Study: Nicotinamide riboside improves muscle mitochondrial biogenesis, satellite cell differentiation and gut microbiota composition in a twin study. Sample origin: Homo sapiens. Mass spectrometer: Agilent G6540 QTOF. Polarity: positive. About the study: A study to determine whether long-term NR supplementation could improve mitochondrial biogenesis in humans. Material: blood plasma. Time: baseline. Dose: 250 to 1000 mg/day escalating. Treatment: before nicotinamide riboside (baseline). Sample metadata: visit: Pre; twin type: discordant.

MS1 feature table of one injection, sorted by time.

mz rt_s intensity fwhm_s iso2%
1058.530 36 5.0e2 4 -
353.233 36 4.6e2 2 -
216.160 37 2.6e3 3 -
331.128 37 2.3e3 3 -
581.240 37 1.3e3 2 -
158.119 37 1.2e3 4 -
200.201 37 1.0e3 2 -
239.149 37 1.0e3 6 -
130.087 37 8.9e2 2 -
998.492 37 7.4e2 8 84
265.191 37 6.8e2 4 -
934.473 37 6.1e2 3 -
679.509 37 5.8e2 4 -
467.347 37 2.5e3 3 -
128.107 37 2.5e3 4 -
402.359 37 2.3e3 2 -
146.118 37 2.1e3 4 -
631.242 37 1.8e3 3 -
201.162 37 1.6e3 3 -
709.503 37 1.2e3 2 -
351.329 37 1.2e3 8 -
114.055 37 1.1e3 10 -
203.063 37 1.1e3 7 -
311.178 37 8.2e2 4 -
237.233 37 7.0e2 5 -
176.144 37 6.3e2 4 -
110.059 37 6.3e2 3 -
1128.551 37 6.0e2 6 -
365.343 37 5.7e2 5 -
1085.537 37 4.8e2 4 -
103.955 38 2.3e3 4 -
647.235 38 2.0e3 4 -
434.207 38 1.5e3 4 -
282.279 38 1.2e3 10 -
182.154 38 1.1e3 6 -
568.428 38 8.4e2 4 -
541.450 38 7.4e2 4 -
184.206 38 2.4e3 2 -
272.258 38 1.5e3 2 -
123.098 38 1.4e3 13 -
369.349 38 1.3e3 4 -
527.434 38 1.3e3 9 -
350.204 38 9.9e2 2 -
137.115 38 9.6e2 4 -
322.285 38 9.3e2 3 -
1064.538 38 6.9e2 3 -
503.889 39 2.1e3 2 -
517.904 39 2.0e3 3 -
649.250 39 1.6e3 4 -
178.159 39 1.5e3 2 -
599.251 39 1.3e3 9 -
328.210 39 1.2e3 2 -
1044.523 39 6.7e2 5 -
971.489 39 5.9e2 4 -
826.655 40 2.1e3 4 -
787.503 40 9.5e2 2 -
740.558 41 2.4e3 2 -
472.341 41 7.5e2 2 -
425.348 42 1.6e3 2 -
166.064 42 1.4e3 4 -
496.342 42 1.3e3 2 -
1498.119 42 8.7e2 2 -
344.229 43 2.3e3 2 -
126.092 43 2.0e3 2 -
386.327 43 1.4e3 4 -
690.545 43 1.4e3 2 -
422.329 43 1.3e3 4 -
123.055 43 1.2e3 5 -
826.595 43 1.7e3 6 -
738.546 43 1.0e3 3 -
244.228 43 1.0e3 6 -
643.416 43 6.0e2 6 -
214.182 43 5.8e2 6 -
128.107 44 2.5e3 3 -
173.129 44 2.4e3 2 -
1394.860 44 2.3e3 2 -
568.296 44 2.0e3 8 -
100.076 44 1.9e3 4 -
581.240 44 1.8e3 2 -
1482.091 44 1.7e3 2 90
196.169 44 1.7e3 2 -
160.098 44 1.2e3 4 -
216.124 44 1.1e3 2 -
846.634 44 5.0e2 6 -
802.595 45 2.6e3 4 -
728.555 45 2.0e3 2 -
172.134 45 1.7e3 2 -
513.355 45 1.7e3 3 -
700.527 45 2.2e3 3 -
142.159 45 1.6e3 2 -
1550.135 45 1.5e3 3 -
354.264 45 1.1e3 5 -
816.593 45 9.1e2 5 -
802.536 45 8.9e2 8 -
453.396 45 8.8e2 9 -
383.292 45 6.8e2 5 -
213.099 46 2.5e3 7 -
439.382 46 1.8e3 25 -
123.116 46 1.5e3 4 -
390.264 46 1.3e3 5 -
846.536 46 7.2e2 10 -
137.113 46 4.7e2 13 -
429.297 46 2.5e3 2 -
412.307 46 2.5e3 4 -
496.421 46 2.3e3 33 -
798.607 46 2.1e3 4 -
923.012 46 1.7e3 19 -
162.127 46 9.5e2 13 -
829.554 46 8.1e2 7 -
200.165 46 7.9e2 13 -
378.329 46 6.1e2 5 -
856.578 46 6.0e2 5 -
195.184 46 4.9e2 4 -
178.159 46 4.0e2 6 -
192.139 47 1.9e3 5 -
139.050 47 1.8e3 3 -
820.525 47 1.5e3 7 -
532.438 47 9.5e2 18 -
150.128 47 9.2e2 10 -
410.290 47 9.0e2 4 -
164.075 47 8.4e2 6 -
848.561 47 6.7e2 5 -
845.526 47 5.5e2 9 -
408.368 48 2.3e3 45 -
718.566 48 2.0e3 3 -
716.537 48 1.5e3 4 -
226.180 48 1.4e3 16 -
312.325 48 1.1e3 19 -
650.439 48 7.8e2 2 -
332.261 48 2.2e3 3 -
419.777 48 1.8e3 4 -
413.266 48 1.8e3 4 -
396.201 48 1.6e3 5 -
266.222 48 9.0e2 4 -
290.285 48 6.2e2 4 -
425.367 49 1.2e3 6 -
823.543 49 8.5e2 5 -
379.174 49 8.5e2 3 -
838.550 49 6.7e2 4 -
446.239 49 6.7e2 4 -
541.451 49 6.0e2 4 -
688.523 49 5.2e2 9 -
244.191 49 2.3e3 14 -
230.175 49 1.1e3 12 -
1194.818 49 1.1e3 17 -
148.112 49 7.4e2 21 -
665.245 49 5.3e2 5 -
848.467 49 4.3e2 9 -
103.955 50 2.4e3 18 -
584.262 50 1.6e3 10 -
128.071 50 1.3e3 4 -
515.414 50 1.1e3 16 -
470.385 50 1.1e3 4 -
513.418 50 7.0e2 12 -
659.512 50 5.8e2 7 -
208.170 50 4.8e2 4 -
585.478 50 4.3e2 3 -
288.290 51 2.1e3 10 -
682.365 51 1.6e3 5 -
181.134 51 9.0e2 17 -
285.298 51 8.3e2 19 -
322.284 51 7.6e2 10 -
378.324 51 6.3e2 4 -
741.523 51 6.0e2 4 -
213.196 51 5.3e2 9 -
738.504 51 5.3e2 4 -
399.356 51 1.2e3 2 -
466.353 51 9.3e2 4 -
440.384 51 6.3e2 4 -
141.109 51 5.3e2 7 -
334.305 51 4.1e2 6 -
183.114 52 2.6e3 3 -
502.291 52 2.6e3 4 -
633.255 52 2.2e3 6 -
380.337 52 2.0e3 45 -
172.133 52 1.7e3 4 -
664.457 52 1.7e3 20 -
223.117 52 1.5e3 2 -
237.232 52 7.0e2 12 -
462.320 52 6.9e2 6 -
1358.826 52 6.4e2 3 -
62.929 52 4.0e2 4 -
584.473 53 1.2e3 18 -
138.092 53 1.2e3 4 -
1195.819 53 9.6e2 18 -
458.349 53 7.3e2 4 -
117.102 53 5.1e2 6 -
166.086 53 4.7e2 4 -
227.175 53 1.7e3 10 -
315.204 53 1.3e3 3 -
464.335 53 1.1e3 3 -
428.337 53 1.0e3 20 -
239.150 53 9.0e2 11 -
243.208 53 6.9e2 7 -
600.258 53 6.8e2 5 -
171.149 53 6.5e2 4 -
422.344 53 5.7e2 6 -
447.252 53 4.6e2 2 -
153.100 53 4.1e2 7 -
139.123 54 1.7e3 10 -
194.118 54 1.5e3 14 -
435.234 54 1.2e3 5 -
247.107 54 8.5e2 6 -
583.880 54 8.4e2 7 -
122.055 54 7.4e2 6 -
644.493 54 7.1e2 22 -
438.324 54 7.0e2 6 -
381.340 54 5.7e2 13 -
672.524 54 4.4e2 33 -
614.483 54 1.8e3 54 -
556.442 54 1.7e3 155 -
336.218 54 1.6e3 4 -
440.338 54 1.5e3 3 -
805.619 54 1.3e3 2 -
169.035 54 1.1e3 2 -
299.140 54 1.0e3 9 -
456.791 54 8.9e2 4 -
266.222 54 8.5e2 8 -
340.352 54 7.9e2 11 -
242.221 54 7.7e2 12 -
364.141 54 6.6e2 6 -
755.360 54 6.3e2 5 -
430.373 54 5.4e2 6 -
428.384 54 5.2e2 6 -
371.326 55 2.6e3 3 -
456.333 55 2.5e3 4 -
492.345 55 1.1e3 3 -
738.356 55 8.8e2 5 -
833.648 55 8.7e2 6 -
282.280 55 8.6e2 10 -
803.605 55 7.5e2 5 -
203.064 55 7.4e2 30 -
567.365 55 7.1e2 12 -
315.133 55 6.6e2 4 -
159.158 55 6.4e2 7 -
385.351 55 5.9e2 10 -
210.160 55 5.6e2 13 -
797.651 56 2.6e3 6 -
807.634 56 2.6e3 4 -
129.102 56 1.7e3 4 -
583.379 56 1.6e3 9 -
301.119 56 1.4e3 12 -
779.604 56 9.6e2 6 -
218.078 56 8.0e2 15 -
685.390 56 7.7e2 2 -
157.134 56 7.5e2 12 -
778.588 56 7.2e2 7 -
773.650 56 7.1e2 5 -
141.958 56 6.0e2 9 -
496.172 56 5.5e2 4 -
157.170 56 5.4e2 7 -
251.185 56 4.9e2 6 -
849.627 56 4.3e2 4 -
543.037 56 1.8e3 4 57
771.635 56 1.3e3 6 -
466.248 56 1.3e3 4 -
213.125 56 1.3e3 4 -
453.344 56 1.3e3 4 -
827.671 56 9.7e2 5 -
216.196 56 9.5e2 3 -
322.213 56 9.1e2 6 -
172.956 56 8.4e2 9 -
351.329 56 6.1e2 10 -
119.089 56 5.1e2 6 -
125.107 57 2.4e3 10 -
172.133 57 2.1e3 4 -
384.347 57 1.7e3 10 -
251.130 57 8.9e2 4 -
132.047 57 8.0e2 2 -
364.145 57 6.9e2 6 -
283.176 57 6.0e2 5 -
604.384 57 5.3e2 10 -
298.201 57 4.6e2 5 -
272.230 57 4.6e2 9 -
454.318 57 4.5e2 3 -
645.493 57 4.5e2 4 -
286.141 57 4.1e2 4 -
755.606 57 2.6e3 6 -
326.195 57 2.5e3 3 -
132.102 57 1.8e3 19 -
430.316 57 1.7e3 3 -
182.985 57 1.1e3 7 -
801.661 57 7.9e2 5 -
463.802 57 7.2e2 7 -
391.342 57 6.8e2 52 -
565.566 57 6.8e2 16 -
734.617 57 6.1e2 6 -
790.575 57 5.3e2 5 -
468.389 58 2.5e3 50 -
337.143 58 1.2e3 10 -
490.229 58 1.1e3 4 -
744.596 58 1.0e3 5 -
746.611 58 7.2e2 5 -
262.254 58 6.9e2 16 -
451.162 58 6.4e2 3 -
343.192 58 6.3e2 4 -
378.322 58 6.1e2 5 -
356.243 59 1.6e3 8 -
336.321 59 1.5e3 15 -
745.617 59 1.3e3 4 -
743.603 59 1.2e3 5 -
203.183 59 5.7e2 2 -
188.165 59 5.5e2 6 -
195.146 59 5.3e2 7 -
512.415 59 2.5e3 64 -
364.342 59 1.6e3 18 -
751.571 59 1.3e3 4 -
397.798 59 1.1e3 5 -
753.588 59 9.0e2 6 -
243.136 59 8.9e2 10 -
229.198 59 8.7e2 17 -
609.327 59 8.0e2 5 -
172.097 59 6.6e2 9 -
710.206 59 5.4e2 5 -
440.382 59 5.2e2 10 -
538.539 59 5.0e2 10 -
139.050 59 4.9e2 3 -
410.289 60 2.3e3 3 -
256.209 60 1.8e3 4 -
308.295 60 1.8e3 33 -
678.563 60 1.4e3 4 -
395.356 60 1.4e3 32 -
257.155 60 1.1e3 4 -
240.231 60 7.3e2 4 -
795.603 60 5.6e2 6 -
772.587 60 5.3e2 4 -
100.112 60 4.1e2 3 -
715.574 60 2.6e3 6 -
511.409 60 1.4e3 4 -
428.299 60 1.1e3 3 -
828.436 60 8.3e2 7 -
391.286 60 7.6e2 5 -
374.289 60 7.4e2 7 -
156.113 60 6.6e2 16 -
820.493 60 6.5e2 5 -
171.149 60 6.5e2 4 -
649.527 60 5.5e2 5 -
747.573 60 4.0e2 7 -
741.530 61 2.5e3 5 -
245.095 61 2.0e3 2 -
226.159 61 1.5e3 36 -
739.514 61 1.3e3 6 -
144.138 61 1.2e3 5 -
743.538 61 1.0e3 4 -
322.285 61 6.7e2 9 -
131.161 61 5.6e2 7 -
426.356 61 4.3e2 7 -
1489.169 61 3.9e2 4 -
114.055 62 1.0e3 34 -
132.066 62 8.7e2 2 -
802.492 62 7.4e2 4 -
308.185 62 7.4e2 5 -
791.456 62 6.1e2 5 -
640.395 62 5.4e2 4 -
341.185 62 2.0e3 3 -
573.848 62 1.6e3 8 -
723.540 62 1.3e3 7 -
793.466 62 1.2e3 5 48
1432.156 62 1.1e3 2 51
779.541 62 7.7e2 4 -
1402.109 62 7.2e2 4 -
102.066 62 6.6e2 5 -
1461.137 62 6.5e2 5 63
800.473 62 6.5e2 4 -
1430.137 62 4.3e2 2 -
1404.127 63 2.6e3 4 -
699.543 63 1.6e3 7 -
513.817 63 1.6e3 11 -
227.129 63 1.2e3 3 -
792.461 63 9.8e2 4 -
707.491 63 7.8e2 20 -
1080.809 63 4.4e2 2 -
687.543 64 2.2e3 6 -
372.273 64 5.9e2 12 -
1392.123 64 4.7e2 4 -
511.821 64 4.7e2 4 -
201.992 64 4.2e2 10 -
753.526 64 4.0e2 5 -
418.207 64 2.5e3 3 -
375.768 64 1.4e3 4 -
356.191 64 1.1e3 3 -
398.373 64 9.7e2 9 -
1376.094 64 7.6e2 3 -
734.567 64 6.8e2 4 -
176.145 64 6.4e2 5 -
452.394 65 2.6e3 155 -
1378.109 65 1.2e3 4 -
574.852 65 5.0e2 6 -
113.107 65 4.5e2 4 -
199.181 65 4.1e2 5 -
402.212 65 2.3e3 2 -
248.168 65 2.2e3 4 -
697.524 65 1.0e3 7 -
713.499 65 9.2e2 4 -
563.265 65 5.8e2 4 -
1205.795 65 5.5e2 3 -
479.275 66 2.6e3 4 -
661.527 66 2.2e3 5 -
131.064 66 1.9e3 3 -
382.259 66 1.5e3 4 -
